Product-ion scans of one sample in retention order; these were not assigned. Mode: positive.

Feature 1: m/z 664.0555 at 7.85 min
70.0673[0.05];74.0660[0.02];97.0319[0.03];101.0767[0.03];136.0644[0.49];148.0722[0.03];156.8571[0.02];163.8506[0.02];167.8449[0.02];170.2037[0.02];171.9315[0.02];180.1202[0.02];187.1530[0.18];188.1541[0.05];215.1505[0.09];232.0883[0.22];250.1009[0.05];258.2677[0.03];348.0918[0.09];428.0534[1.00];444.1118[0.07];524.0831[0.59];542.0977[0.28];592.3417[0.05];592.6701[0.09];593.0020[0.03];657.1432[0.05];664.0459[0.31]

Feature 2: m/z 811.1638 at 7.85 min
70.0650[0.17];136.0890[0.12];184.0818[0.12];187.1491[0.12];233.0634[0.12];265.0030[0.12];285.2734[0.12];296.0984[0.12];308.1061[1.00];323.2213[0.06];324.1796[0.06];331.0527[0.06];337.3910[0.06];359.0769[0.06];363.0934[0.06];401.1862[0.12];428.0534[0.23];504.0669[0.39];524.0734[0.17];542.1009[0.12];585.3030[0.12];592.3314[0.29];592.6564[0.17];663.7055[0.17];664.0422[0.29];664.3972[0.17];770.3954[0.12];775.0873[0.12]

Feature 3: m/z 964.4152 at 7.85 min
147.0786[0.09];204.0907[0.09];284.3176[0.04];287.0445[0.04];294.7264[0.04];309.0812[0.04];312.1128[0.09];342.1393[0.09];355.0987[0.09];377.1412[0.09];383.1749[0.09];395.3022[0.09];401.1918[0.17];437.1939[0.09];504.0353[0.09];528.2028[0.25];546.2415[0.09];607.3381[0.09];635.3403[0.09];755.4160[0.09];796.2166[0.09];802.3433[0.13];811.1930[0.09];859.7344[0.09];940.2457[0.09];949.6418[0.09];960.3430[0.09];964.4062[1.00]

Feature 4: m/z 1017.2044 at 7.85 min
136.0743[0.12];354.9398[0.12];362.3466[0.12];403.8055[0.12];418.4603[0.12];418.7047[0.12];471.2278[0.12];472.7820[0.12];482.3949[0.12];484.1466[0.12];526.5891[0.06];528.2061[0.12];531.7682[0.06];538.1391[0.06];539.1371[0.06];542.5919[0.06];542.8571[0.06];545.7062[0.06];550.1769[0.06];613.1810[1.00];615.2081[0.12];737.6188[0.12];853.0718[0.12];964.0571[0.12];964.4019[0.25];964.7030[0.12];971.3493[0.12];1001.0595[0.12]

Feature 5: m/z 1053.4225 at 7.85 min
367.2076[0.03];373.2132[0.03];476.4897[0.03];520.2679[0.03];613.1776[0.06];633.3757[0.12];680.6736[0.03];706.6974[0.03];746.4583[0.14];747.4569[0.08];748.4716[0.03];794.1876[0.03];943.0272[0.03];950.5905[0.03];1007.5976[0.05];1011.3662[0.05];1011.5942[0.06];1011.8535[0.06];1017.2878[0.05];1023.2986[0.05];1025.5972[0.08];1025.8673[0.08];1026.1058[0.09];1026.3579[0.06];1050.0176[0.05];1050.2225[0.06];1051.5892[0.05];1053.4221[1.00]

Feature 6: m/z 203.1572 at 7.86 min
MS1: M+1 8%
46.0670[0.16];68.0505[0.01];70.0674[1.00];71.0626[0.32];72.0815[0.05];88.0892[0.15];101.0966[0.01];115.0989[0.01];116.0765[0.10];118.9252[0.01];158.1360[0.14];162.9526[0.01]

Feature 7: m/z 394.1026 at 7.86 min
69.0314[0.01];70.0662[0.22];71.0626[0.04];86.0384[0.04];88.0892[0.03];97.0514[0.37];106.9107[0.01];113.0620[0.03];115.0808[0.01];116.0689[0.03];120.8378[0.01];127.9597[0.01];133.9939[0.01];139.0397[0.01];140.0524[0.01];152.0543[0.01];154.0974[0.01];158.1342[0.03];165.0204[0.01];182.0854[1.00];183.0634[0.01];184.0878[0.01];187.0591[0.01];193.0827[0.01];298.0634[0.03];309.0693[0.14];314.1426[0.04];394.0994[0.10]

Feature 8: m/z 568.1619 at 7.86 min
53.0126[0.08];70.0674[0.15];136.0450[0.15];144.1602[0.08];177.0405[1.00];179.0488[0.08];182.0836[0.38];184.0993[0.08];193.0670[0.08];194.0838[0.08];197.0948[0.08];211.0886[0.08];216.2200[0.08];231.0535[0.38];243.0507[0.23];245.0640[0.15];246.9685[0.08];252.0743[0.15];260.0712[0.08];271.0359[0.15];288.0768[0.08];300.0538[0.08];306.0895[0.23];308.1090[0.15];346.0659[0.15];421.1013[0.63];475.1140[0.38];550.1481[0.38]

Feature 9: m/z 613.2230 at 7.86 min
130.0539[0.01];177.0405[0.04];199.0787[0.01];209.0131[0.02];211.0274[0.02];231.0514[0.09];235.0289[0.03];265.0446[0.01];288.0793[0.02];308.1041[0.01];355.0887[1.00];409.1044[0.12];421.1042[0.01];466.1233[0.03];484.1350[0.46];538.1530[0.14];550.1481[0.01];595.1746[0.08]

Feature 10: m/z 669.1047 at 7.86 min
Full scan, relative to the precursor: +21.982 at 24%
130.0539[0.02];145.0677[0.02];177.0405[0.05];199.0787[0.02];209.0111[0.02];211.0294[0.04];231.0557[0.19];235.0289[0.03];243.0573[0.02];257.0882[0.02];265.0400[0.02];288.0768[0.03];322.0706[0.02];340.0737[0.02];355.0887[1.00];395.9961[0.05];409.0987[0.15];421.0984[0.03];437.0212[0.02];466.1294[0.09];484.1411[0.50];538.1530[0.35];540.0586[0.02];550.1514[0.03];594.0712[0.03];595.1780[0.19];613.1854[0.58];669.1049[0.21]

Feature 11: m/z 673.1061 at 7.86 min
184.8360[0.12];194.2404[0.12];197.2330[0.12];201.8964[0.12];233.8583[0.12];235.1776[0.12];242.7835[0.12];243.1208[0.12];290.9008[0.12];308.0029[0.12];320.9543[0.12];338.3705[0.12];364.0237[0.23];365.9972[0.23];396.0045[0.12];400.0054[0.23];412.2685[0.23];426.7147[0.12];445.0963[0.12];466.4176[0.12];485.9549[0.12];486.0695[0.12];494.2682[0.12];510.7504[0.12];517.4132[0.12];544.0701[0.23];669.1085[0.58];673.1096[1.00]

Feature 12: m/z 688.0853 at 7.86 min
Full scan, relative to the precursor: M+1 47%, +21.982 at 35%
142.0520[0.11];150.0593[0.22];159.1591[0.11];161.9120[0.11];168.0765[0.11];185.1763[0.11];196.0230[0.11];206.0249[0.11];217.0867[0.11];243.1405[0.11];247.1275[0.11];248.0475[0.43];256.7638[0.11];264.3267[0.11];266.0523[0.11];268.1216[0.11];284.0598[1.00];293.0765[0.11];304.6945[0.11];311.1730[0.11];325.8066[0.11];339.1931[0.11];348.0766[0.11];353.1977[0.11];392.8951[0.11];402.8916[0.11];425.0587[0.11];428.0686[0.11]

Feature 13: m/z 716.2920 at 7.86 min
130.0555[0.04];134.0362[0.04];151.0716[0.08];172.1788[0.04];180.0921[1.00];184.0821[0.04];189.1330[0.04];210.9355[0.04];228.1489[0.04];248.0342[0.04];257.1738[0.04];266.0385[0.04];276.1266[0.04];282.1775[0.04];284.0692[0.04];287.3069[0.04];294.0782[0.04];305.1632[0.04];311.7583[0.04];332.9096[0.04];337.1592[0.04];341.9137[0.04];354.0116[0.04];363.8334[0.04];367.0223[0.04];382.7245[0.04];398.1019[0.08];688.1971[0.08]

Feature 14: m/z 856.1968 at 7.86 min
73.0849[0.28];180.0903[0.55];184.0764[0.55];243.7238[0.14];248.8494[0.14];258.9664[0.14];260.1256[0.14];284.0977[0.14];286.1171[0.14];321.0802[0.14];356.0718[0.14];413.0222[0.14];426.7931[0.14];429.0462[0.14];437.7236[0.14];441.0643[0.14];457.7625[0.14];458.6861[0.14];488.9056[0.14];521.7764[0.14];533.7769[0.14];538.2084[0.14];546.0978[0.14];552.8643[0.14];635.3766[0.28];716.4078[0.41];820.1931[0.28];856.1955[1.00]

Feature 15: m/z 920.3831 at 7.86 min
120.0851[0.07];164.8490[0.04];168.0728[0.07];168.9102[0.04];173.0448[0.04];190.1006[0.04];190.9794[0.04];204.0970[0.11];222.0952[0.04];273.0967[0.04];278.7225[0.04];297.9639[0.04];298.1046[0.11];316.6659[0.04];331.9948[0.04];339.1465[0.04];357.1546[0.24];366.1612[0.07];393.1737[0.14];502.2581[0.07];519.5508[0.04];528.2165[0.30];555.2428[0.07];613.2028[0.11];758.3014[0.11];876.6429[0.07];902.3610[0.07];920.3750[1.00]

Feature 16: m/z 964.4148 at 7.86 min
192.0452[0.09];199.2096[0.09];200.8215[0.09];204.0869[0.09];250.9132[0.09];260.9786[0.09];264.0480[0.09];272.9388[0.09];305.9715[0.09];308.7705[0.09];320.9694[0.09];342.1346[0.09];357.1387[0.09];362.1947[0.09];437.1975[0.18];474.8200[0.18];482.9514[0.09];497.7424[0.09];528.2100[0.45];613.1263[0.09];628.3431[0.09];629.9294[0.09];637.4187[0.09];711.8373[0.18];732.4153[0.09];920.3964[0.45];936.8372[0.18];964.4164[1.00]

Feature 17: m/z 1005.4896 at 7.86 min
192.9011[0.50];206.7639[0.50];207.8606[0.50];226.1219[0.50];254.1492[0.50];307.8525[0.50];317.2038[0.50];335.3887[0.50];345.9770[0.50];351.6754[0.50];355.0992[0.50];358.7287[0.50];364.1069[0.50];364.4287[0.50];367.1461[0.50];369.7872[0.50];373.2165[0.50];388.1073[0.50];477.1717[0.50];484.1319[0.50];498.9314[0.50];506.2693[0.50];521.2661[0.50];545.8253[0.50];634.8312[0.50];964.2942[1.00];964.4251[1.00];969.9496[1.00]

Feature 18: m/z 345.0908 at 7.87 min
81.0472[0.20];82.0040[0.10];98.9812[0.10];115.0869[0.10];122.0738[1.00];126.0433[0.30];130.9385[0.10];136.0614[0.20];146.0579[0.10];159.1964[0.10];167.0922[0.20];207.8525[0.10];224.0178[0.10];231.7761[0.08];232.0800[0.08];233.7573[0.08];234.2066[0.08];234.8867[0.08];235.0332[0.08];237.0412[0.10];256.2484[0.10];265.9904[0.08];266.7450[0.10];271.7629[0.10];286.0054[0.10];288.3154[0.10];328.0962[0.10];339.9493[0.10]

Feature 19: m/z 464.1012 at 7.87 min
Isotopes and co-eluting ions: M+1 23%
136.0614[0.01];162.0819[0.02];192.0568[0.02];206.0733[0.03];234.0690[0.01];252.0833[1.00];464.0987[0.02]

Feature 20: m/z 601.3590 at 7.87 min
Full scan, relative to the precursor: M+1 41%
51.9173[0.01];56.9744[0.01];70.0674[0.04];98.0605[0.02];126.0591[0.02];155.0076[0.01];167.1286[0.01];184.0764[0.01];195.1209[0.03];199.1144[0.01];206.0693[0.02];213.1313[0.17];221.0889[0.02];223.1058[0.01];227.1205[0.01];232.0501[0.01];234.0711[0.02];252.0833[0.16];280.9442[0.01];292.1942[0.02];297.9299[0.01];310.1871[0.12];310.6898[0.01];407.2446[0.94];472.1198[0.02];503.0774[0.02];504.3075[0.21];601.3552[1.00]

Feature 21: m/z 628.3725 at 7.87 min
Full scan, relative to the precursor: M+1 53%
70.0639[0.06];84.0477[0.06];86.1009[0.06];129.1069[0.19];169.9840[0.03];177.0405[0.06];184.0783[0.06];206.1783[0.03];209.1005[0.06];231.0557[0.06];243.1449[0.10];261.1466[0.06];306.0895[0.06];310.2020[0.06];407.2418[0.19];425.3137[0.06];436.2635[0.06];453.3112[0.13];471.7687[0.06];482.1209[0.06];504.3075[0.06];545.8318[0.06];553.3006[0.06];554.8322[0.06];586.9847[0.06];601.3655[0.21];619.3606[0.06];628.3784[1.00]

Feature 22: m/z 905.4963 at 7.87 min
92.0880[0.25];129.0829[0.25];148.1596[0.25];172.0792[0.50];184.0821[0.25];226.1262[0.50];243.1515[0.25];245.0376[0.25];248.8760[0.25];249.1288[0.25];296.1303[0.25];359.1760[0.25];380.0978[0.25];383.0627[0.25];422.8161[0.25];436.2547[0.25];440.1822[0.25];453.3052[0.25];485.5120[0.25];488.1912[0.25];505.2610[0.25];507.3038[0.25];590.3433[0.25];596.5331[0.25];601.9894[0.25];614.7803[0.25];628.3784[1.00];628.8611[0.50]

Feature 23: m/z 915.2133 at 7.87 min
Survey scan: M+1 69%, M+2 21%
169.1075[0.03];179.0563[0.06];181.7859[0.03];184.0802[0.06];187.9173[0.03];212.0739[0.03];230.0570[0.03];231.1817[0.03];259.2560[0.03];277.1504[0.03];306.8867[0.03];308.1041[1.00];308.7680[0.03];313.2291[0.03];314.0355[0.03];347.1595[0.03];468.6755[0.03];474.2383[0.03];474.9547[0.03];486.5220[0.03];496.2542[0.03];501.2476[0.06];651.7298[0.03];708.9456[0.06];712.1147[0.91];799.0756[0.06];849.0183[0.06];912.1350[0.06]

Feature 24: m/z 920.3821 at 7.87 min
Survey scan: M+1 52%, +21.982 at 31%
72.0815[0.05];184.0745[0.05];190.0831[0.05];204.0970[0.05];229.2839[0.03];247.0944[0.05];298.1240[0.05];303.2660[0.03];308.0942[0.08];327.9613[0.03];339.1517[0.05];357.1493[0.13];366.1478[0.13];374.1374[0.03];375.1602[0.05];384.1527[0.03];393.1737[0.17];411.8748[0.05];528.2165[0.35];546.2390[0.05];712.1373[0.10];758.3169[0.13];902.3778[0.05];915.3041[0.05];915.4785[0.05];915.6401[0.08];915.8059[0.08];920.3750[1.00]

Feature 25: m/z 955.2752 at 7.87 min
44.0502[0.14];72.0839[0.11];652.0204[0.14];652.3615[0.11];652.6917[0.14];675.7082[0.32];676.3769[0.18];708.7322[0.51];709.0578[0.75];709.3947[0.45];731.7346[0.22];732.0730[0.14];737.7344[0.34];738.0780[0.37];755.4171[0.75];755.7532[0.82];756.0894[0.45];785.0978[0.71];785.4443[1.00];785.7831[0.14];804.1129[0.18];804.4318[0.44];827.7893[0.14];828.1250[0.14];851.7970[0.18];915.4572[0.18];920.3793[0.18];955.2817[0.83]

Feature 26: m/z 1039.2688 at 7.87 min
184.0726[0.19];635.1924[0.19];675.7155[0.19];676.0334[0.29];731.7460[0.19];738.0780[0.19];755.4094[0.19];755.7571[0.48];756.4295[0.19];784.3812[0.19];785.1096[0.29];785.4443[0.38];804.1249[0.19];825.1027[0.19];881.4930[0.19];888.6928[0.19];891.5397[0.19];933.1372[0.19];955.4033[0.29];955.5336[1.00];955.6509[0.29];955.7943[0.19];955.9072[0.19];1013.5589[0.19];1017.3745[0.19];1017.5628[0.29];1017.7601[0.19];1031.5663[0.19]

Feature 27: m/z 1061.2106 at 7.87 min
235.0138[0.20];350.1931[0.20];351.2248[0.20];358.7979[0.20];373.7787[0.20];383.0105[0.20];390.2476[0.20];392.8143[0.20];525.7324[0.20];528.3909[0.20];576.7436[0.20];582.8279[0.20];591.6074[0.20];591.8433[0.20];603.9634[0.20];613.2133[0.20];635.1889[0.20];659.3184[0.20];661.2142[0.20];662.9898[0.20];674.1237[0.20];910.1964[0.40];955.5380[0.60];955.6553[0.40];955.7899[0.40];955.9029[0.40];1039.2449[0.40];1061.2106[1.00]

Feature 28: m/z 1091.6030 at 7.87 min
107.9931[0.01];184.0802[0.01];353.0973[0.01];364.0988[0.01];461.9757[0.01];613.1715[0.01];635.1641[0.01];758.4988[0.01];955.6379[0.02];1038.0402[0.01];1061.2472[0.02];1061.4075[0.02];1061.6410[0.01];1069.8763[0.01];1085.9146[0.01];1088.3796[0.02];1088.4910[0.01];1088.6486[0.01];1088.9362[0.01];1089.7617[0.01];1091.6044[1.00]

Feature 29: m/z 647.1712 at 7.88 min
68.9987[0.05];70.0639[0.05];86.0957[0.05];97.0237[0.05];112.9769[0.05];128.0297[0.05];152.0006[0.05];173.0522[0.05];184.0802[1.00];223.1437[0.05];227.0909[0.05];239.2425[0.05];245.2225[0.05];275.8628[0.05];289.3067[0.05];312.8910[0.05];329.2300[0.05];359.1654[0.05];377.1992[0.05];389.0521[0.10];396.1724[0.05];413.8453[0.05];415.0498[0.05];416.1069[0.05];444.2874[0.05];488.2751[0.05];500.5306[0.05];647.1672[0.10]

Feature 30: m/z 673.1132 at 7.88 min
63.8837[0.09];84.0452[0.09];86.0957[0.17];110.0695[0.09];115.0703[0.09];122.9356[0.09];123.1507[0.09];125.9061[0.09];130.0540[0.09];184.0898[0.09];203.9344[0.09];204.0890[0.09];215.2107[0.09];251.8469[0.09];284.2754[0.09];287.9672[0.09];302.2073[0.09];315.0051[0.09];324.9574[0.09];338.0165[0.09];360.1222[0.09];368.0057[0.09];382.0513[0.09];400.0111[0.09];439.0008[0.09];531.9960[0.09];598.0892[0.17];673.1171[1.00]

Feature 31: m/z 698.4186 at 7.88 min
86.1010[0.12];171.1551[0.12];184.0707[0.12];191.8369[0.12];192.0316[0.12];200.1092[0.24];206.0331[0.12];211.2112[0.12];217.1075[0.12];221.0827[0.12];240.0257[0.12];240.9193[0.12];263.1057[0.12];267.9561[0.12];310.1971[0.24];323.8437[0.12];338.1561[0.12];342.7146[0.12];354.2524[0.12];369.1308[0.12];371.1695[0.12];381.8975[0.12];382.7631[0.12];386.1828[0.12];413.7080[0.12];498.2505[0.12];504.3044[1.00];673.1317[0.24]

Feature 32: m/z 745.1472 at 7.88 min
70.0651[0.12];96.0627[0.08];136.0647[0.25];137.0648[0.08];186.8746[0.04];195.0542[0.04];211.0294[0.04];232.1015[0.08];233.0939[0.16];246.0220[0.04];252.1213[0.04];256.1607[0.04];269.7257[0.04];410.0601[0.08];411.0482[0.08];421.0928[0.08];450.2495[0.08];484.1475[0.08];490.0033[0.08];491.0335[0.08];507.0634[0.08];508.0259[0.46];509.0273[0.46];604.0430[0.41];605.0485[1.00];622.0673[0.16];623.0526[0.28];745.1393[0.16]

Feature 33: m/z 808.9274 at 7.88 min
70.0674[0.12];72.0863[0.12];86.1010[0.12];184.0783[0.12];201.0945[0.19];243.1384[0.06];256.1404[0.06];258.1281[0.06];272.1686[0.06];276.1617[0.19];330.1359[1.00];331.1453[0.12];404.2299[0.12];429.2122[0.78];468.4991[0.12];509.0178[0.12];533.2933[0.12];594.8114[0.64];605.0624[0.25];613.1786[0.12];644.3245[0.12];711.0765[0.12];726.3806[0.12];733.3666[0.25];745.0089[0.12];791.0790[0.12];797.3962[0.25];799.8427[0.12]

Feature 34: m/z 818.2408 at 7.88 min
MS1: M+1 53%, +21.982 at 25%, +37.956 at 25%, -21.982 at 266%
70.0663[0.07];184.0802[0.19];193.1784[0.03];206.0593[0.30];240.1346[0.07];330.1436[0.07];331.1530[0.03];332.1511[0.03];355.0649[0.03];367.1489[0.03];379.0356[0.03];386.2270[0.03];392.8395[0.03];429.2151[0.17];430.2348[0.10];436.1521[0.03];566.3218[0.03];595.3120[0.07];595.7886[0.07];601.0693[0.03];613.1751[0.07];635.1713[0.10];641.8083[0.03];644.8383[0.03];702.2597[0.10];809.1623[0.07];809.8860[0.07];818.2464[1.00]

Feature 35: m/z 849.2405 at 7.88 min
44.0502[0.22];72.0816[0.58];230.1274[0.22];240.1019[0.22];258.1168[0.22];271.1494[0.22];652.0278[1.00];652.3580[0.95];652.6990[0.22];670.4071[0.29];675.7230[0.29];676.0408[0.94];676.3661[0.29];708.7437[0.22];709.0692[0.36];709.4023[0.22];731.7386[0.29];732.0656[0.22];734.4212[0.22];737.7422[0.29];738.0820[0.29];755.4211[0.40];755.7457[0.22];776.9287[0.22];785.1019[0.29];785.4406[0.36];785.7714[0.22];818.2222[0.29]

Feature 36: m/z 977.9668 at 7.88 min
184.0783[0.11];270.1344[0.11];542.6321[0.11];560.3178[0.11];581.3192[0.11];652.0314[0.11];652.3723[0.11];653.0294[0.11];709.0617[0.11];732.0846[0.11];735.4155[0.11];757.9882[0.11];836.7944[0.11];849.2970[0.11];864.4895[0.11];872.1674[0.11];893.1520[0.11];893.3326[0.11];893.4923[0.21];893.6561[0.11];901.4284[0.11];912.4875[0.11];912.6913[0.16];919.3438[0.11];920.0001[0.11];920.1791[0.11];932.5279[0.16];977.9673[1.00]

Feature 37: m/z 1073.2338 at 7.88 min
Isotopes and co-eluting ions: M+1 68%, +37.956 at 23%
184.0783[0.02];257.8121[0.02];330.0721[0.02];367.1516[0.02];437.1653[0.02];464.1321[0.03];548.2150[0.02];566.2114[0.05];613.1821[0.02];626.1997[0.02];646.1987[0.07];659.8022[0.02];664.1810[0.02];674.0508[0.02];828.6712[0.02];877.2632[0.02];919.8423[0.02];938.1713[0.02];944.1901[0.05];944.7775[0.02];978.0156[0.02];1018.0069[0.02];1053.8391[0.02];1054.0170[0.02];1054.2360[0.02];1055.2448[0.02];1069.9225[0.02];1073.2349[1.00]

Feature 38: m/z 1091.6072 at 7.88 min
195.8932[0.02];307.9019[0.02];360.2529[0.02];417.2544[0.02];614.1708[0.02];646.1844[0.02];669.9050[0.02];679.3481[0.02];697.5119[0.02];978.0596[0.02];978.4288[0.02];979.4313[0.02];1053.8116[0.02];1057.3367[0.02];1068.1351[0.02];1071.5919[0.02];1073.0553[0.02];1073.2349[0.08];1073.3546[0.02];1073.5986[0.02];1081.9865[0.02];1087.9998[0.02];1088.2316[0.02];1088.3845[0.02];1088.5144[0.02];1088.6443[0.02];1091.6000[1.00]

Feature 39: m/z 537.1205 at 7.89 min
130.0524[0.11];136.0679[1.00];159.0670[0.06];177.0368[0.15];219.0874[0.04];221.0994[0.04];224.0368[0.04];224.2619[0.04];225.8980[0.04];226.0903[0.04];226.2869[0.04];252.0967[0.06];254.0709[0.04];259.1248[0.04];261.1376[0.04];281.0526[0.04];282.0595[0.06];289.0629[0.04];293.1199[0.08];335.0954[0.06];410.0516[0.08];428.0571[0.16];437.1770[0.24];438.1796[0.08];464.1442[0.08];503.1815[0.06];508.0290[0.26];517.1480[0.06]

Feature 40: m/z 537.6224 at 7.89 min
70.0686[0.08];136.0663[1.00];137.0648[0.12];140.0225[0.08];175.0583[0.08];177.0461[0.16];184.0993[0.08];210.0975[0.08];231.0493[0.30];261.1467[0.08];281.0691[0.12];288.0817[0.08];293.1103[0.12];306.0822[0.08];334.0723[0.08];335.0903[0.08];344.1627[0.08];409.0959[0.08];410.0487[0.19];428.0455[0.31];429.0492[0.08];437.1741[0.28];438.1708[0.19];439.1686[0.08];439.9671[0.08];505.1190[0.08];508.0164[0.28];509.0178[0.24]

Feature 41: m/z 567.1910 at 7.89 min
129.1069[0.12];130.0492[0.12];131.0479[0.12];133.0634[0.19];135.1237[0.06];136.0679[0.19];145.0627[0.12];147.0566[0.06];160.0238[0.06];162.0175[0.06];177.0330[0.06];179.0564[0.68];197.0673[0.06];199.0827[0.12];231.0386[0.06];233.0596[0.12];236.7622[0.06];243.0354[0.06];260.0917[0.25];261.1285[0.06];272.0411[0.06];292.0622[0.06];293.0838[0.06];293.7771[0.06];308.0992[1.00];318.0705[0.12];438.1502[0.12];549.9867[0.12]

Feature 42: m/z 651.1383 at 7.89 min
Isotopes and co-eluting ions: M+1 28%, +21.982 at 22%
86.0997[0.04];136.0679[0.04];137.0829[0.02];179.0545[0.02];184.0745[0.02];203.8261[0.02];217.7727[0.02];243.1516[0.02];247.8329[0.02];250.0102[0.02];255.1158[0.02];263.2311[0.02];276.9937[0.02];298.1362[0.02];308.1091[0.04];312.0513[0.02];315.1772[0.02];344.0323[0.04];344.9296[0.02];346.0529[0.02];378.0212[0.04];393.0345[0.04];399.1795[0.04];522.0815[0.13];576.0723[0.04];633.1364[0.09];642.3675[0.04];651.1309[1.00]

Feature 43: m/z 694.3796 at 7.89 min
118.9850[0.28];213.1293[0.14];227.0782[0.28];227.8879[0.14];228.0662[0.14];241.0698[0.14];245.0927[0.28];258.1303[0.14];280.1745[0.14];288.1366[0.14];289.1250[0.14];300.8895[0.14];306.0724[0.14];315.1398[0.14];316.1260[0.56];317.1413[0.14];322.9288[0.14];326.0959[0.14];344.0323[0.14];355.0914[0.14];369.1848[0.14];374.4420[0.14];387.1583[0.56];388.1683[0.14];632.2915[0.28];651.1381[1.00];668.7015[0.28];689.8832[0.28]

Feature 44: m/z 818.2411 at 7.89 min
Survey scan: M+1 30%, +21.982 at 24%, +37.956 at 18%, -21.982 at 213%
169.0746[0.10];184.0783[0.29];184.9775[0.10];191.0163[0.10];201.0866[0.10];204.1794[0.10];206.0633[1.00];220.1663[0.10];227.0761[0.10];262.1424[0.10];268.7227[0.10];276.1640[0.20];281.0408[0.10];286.1528[0.10];305.9986[0.10];330.1385[0.20];331.1581[0.10];337.1980[0.10];350.8826[0.10];355.3351[0.10];362.2054[0.20];387.1611[0.20];429.2268[0.20];595.3051[0.20];635.1607[0.29];644.8132[0.20];790.4308[0.20];796.4837[0.20]

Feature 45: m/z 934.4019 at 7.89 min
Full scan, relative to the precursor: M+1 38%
204.0970[0.03];206.0553[0.03];217.0930[0.02];235.0419[0.02];248.8805[0.02];271.7514[0.02];304.8737[0.02];315.1797[0.02];318.8706[0.02];321.9219[0.02];325.1322[0.02];326.7485[0.02];330.1640[0.02];353.1581[0.02];366.1694[0.02];407.1937[0.08];420.2079[0.02];444.1718[0.02];449.0843[0.02];470.2742[0.02];485.6700[0.02];528.2166[0.09];613.1751[0.03];772.3601[0.06];817.9610[0.03];818.2544[0.06];824.4329[0.03];934.3957[1.00]

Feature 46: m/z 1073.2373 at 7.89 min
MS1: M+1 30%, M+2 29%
184.0764[0.02];217.8867[0.01];241.7314[0.01];310.3555[0.01];323.3583[0.01];329.2759[0.01];330.0567[0.01];332.1665[0.01];333.1815[0.01];407.2021[0.01];464.1442[0.02];528.2393[0.01];535.1416[0.01];543.0053[0.01];551.2399[0.01];566.2214[0.04];598.2645[0.01];601.1658[0.01];613.2064[0.01];646.1951[0.06];934.4172[0.09];934.5289[0.02];944.1945[0.04];1036.8544[0.02];1053.8208[0.02];1054.0170[0.02];1055.2219[0.03];1073.2257[1.00]

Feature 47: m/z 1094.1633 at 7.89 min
184.0802[0.08];292.7014[0.04];319.1542[0.08];391.1394[0.04];402.1614[0.04];442.2931[0.04];520.2944[0.04];541.0716[0.04];545.4511[0.04];547.3597[0.04];550.7549[0.04];560.0184[0.04];564.2869[0.04];595.8435[0.04];600.4424[0.04];601.3622[0.04];606.4528[0.04];627.2834[0.04];635.1536[0.04];646.1736[0.04];806.4382[0.04];812.4797[0.04];813.9786[0.04];816.3862[0.04];944.1772[0.08];1073.2211[0.34];1073.4191[0.08];1094.1646[1.00]

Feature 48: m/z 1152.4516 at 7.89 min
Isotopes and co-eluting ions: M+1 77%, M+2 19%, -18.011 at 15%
85.0311[0.02];145.0525[0.06];163.0657[0.04];289.1011[0.04];324.1371[0.02];325.1221[0.69];326.1162[0.02];451.1685[0.02];487.1857[1.00];488.1882[0.02];613.2343[0.02];649.2460[0.76];650.2634[0.02];775.2687[0.02];811.3024[0.68];812.3275[0.03];937.3321[0.02];970.3219[0.02];973.3624[0.36];1093.7648[0.02];1093.9460[0.04];1094.1692[0.20];1094.3599[0.11];1094.5643[0.07];1094.7504[0.03];1094.8899[0.02];1135.4271[0.30];1136.3887[0.02]

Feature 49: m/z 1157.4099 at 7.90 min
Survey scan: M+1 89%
64.0883[0.01];127.8485[0.01];325.1221[0.04];487.1888[0.06];570.8055[0.01];647.2458[0.01];649.2568[0.04];793.2743[0.01];811.3065[0.05];934.4387[0.01];973.3668[0.03];1092.1294[0.01];1094.1599[0.01];1094.3691[0.01];1094.5969[0.01];1094.7550[0.01];1135.4460[0.02];1152.4198[0.01];1153.8468[0.01];1157.4108[1.00]

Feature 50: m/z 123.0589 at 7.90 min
40.0213[0.02];41.0259[0.02];42.0357[0.06];48.9101[0.02];51.0260[0.02];52.0186[0.02];53.0402[0.10];54.0366[0.02];60.0475[0.02];64.0286[0.02];68.0540[0.02];70.0451[0.02];74.0806[0.02];75.0417[0.02];77.0405[0.02];78.0354[0.36];79.0443[0.04];79.8723[0.02];80.0520[1.00];82.0600[0.02];83.9485[0.02];88.0985[0.02];94.0539[0.02];96.0488[0.04];98.0146[0.02];104.9191[0.02];106.0319[0.06];123.0618[0.10]

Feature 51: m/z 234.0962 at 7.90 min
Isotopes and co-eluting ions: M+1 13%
41.0403[0.01];56.0510[0.06];78.0367[0.02];80.0508[0.05];83.0393[0.03];84.0464[0.10];106.0319[0.03];112.0392[0.01];123.0586[1.00]

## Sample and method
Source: Homo sapiens
MS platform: ABI Sciex 6600 TripleTOF
Sample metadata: strain: MCF-7; genotype: YEATS8 knockdown; material: breast cancer cells; chromatography: Reversed phase; ACQUITY UPLC BEH Amide (100 x 2.1mm,1.7um); sample source: MCF-7 cell
Data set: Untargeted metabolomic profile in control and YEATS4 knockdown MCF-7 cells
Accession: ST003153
